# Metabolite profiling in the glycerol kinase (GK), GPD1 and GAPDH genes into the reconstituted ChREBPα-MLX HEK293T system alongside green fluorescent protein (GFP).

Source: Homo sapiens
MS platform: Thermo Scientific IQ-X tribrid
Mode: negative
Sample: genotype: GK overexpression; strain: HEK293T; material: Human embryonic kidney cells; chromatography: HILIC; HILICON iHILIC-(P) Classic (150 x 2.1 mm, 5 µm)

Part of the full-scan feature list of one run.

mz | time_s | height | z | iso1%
124.040 | 775 | 4.0e4 | - | -
123.045 | 775 | 2.1e4 | - | -
195.086 | 778 | 2.4e4 | - | -
131.082 | 779 | 1.5e5 | 1 | 5
82.030 | 779 | 5.1e4 | - | -
211.060 | 779 | 3.2e4 | - | -
156.078 | 779 | 1.5e4 | - | -
123.056 | 782 | 2.0e4 | - | -
172.958 | 784 | 8.9e4 | - | -
96.977 | 784 | 2.9e4 | - | -
112.999 | 787 | 1.7e4 | - | -
135.045 | 794 | 3.2e4 | - | -
106.041 | 795 | 5.1e4 | 1 | 7
172.970 | 795 | 1.4e4 | - | -
112.985 | 797 | 1.2e5 | - | -
91.030 | 797 | 4.4e4 | - | -
187.120 | 797 | 2.6e4 | - | -
134.894 | 804 | 2.4e4 | - | -
99.009 | 804 | 1.9e4 | - | -
80.965 | 808 | 1.1e5 | - | -
126.031 | 810 | 6.2e4 | - | -
195.905 | 810 | 1.4e4 | - | -
398.824 | 812 | 2.0e4 | - | -
88.040 | 813 | 2.1e5 | - | -
122.025 | 817 | 3.0e4 | - | -
96.009 | 818 | 8.2e4 | - | -
85.004 | 818 | 5.9e4 | - | -
115.051 | 818 | 1.4e4 | - | -
124.040 | 822 | 3.6e4 | - | -
125.035 | 822 | 3.4e4 | - | -
137.035 | 822 | 2.2e4 | - | -
134.036 | 822 | 1.7e4 | - | -
96.977 | 825 | 2.2e4 | - | -
101.061 | 825 | 2.1e4 | - | -
140.046 | 825 | 2.0e4 | - | -
75.009 | 827 | 4.7e4 | - | -
99.009 | 830 | 1.8e4 | - | -
72.009 | 831 | 1.8e4 | - | -
109.041 | 833 | 8.3e4 | - | -
106.041 | 833 | 4.2e4 | - | -
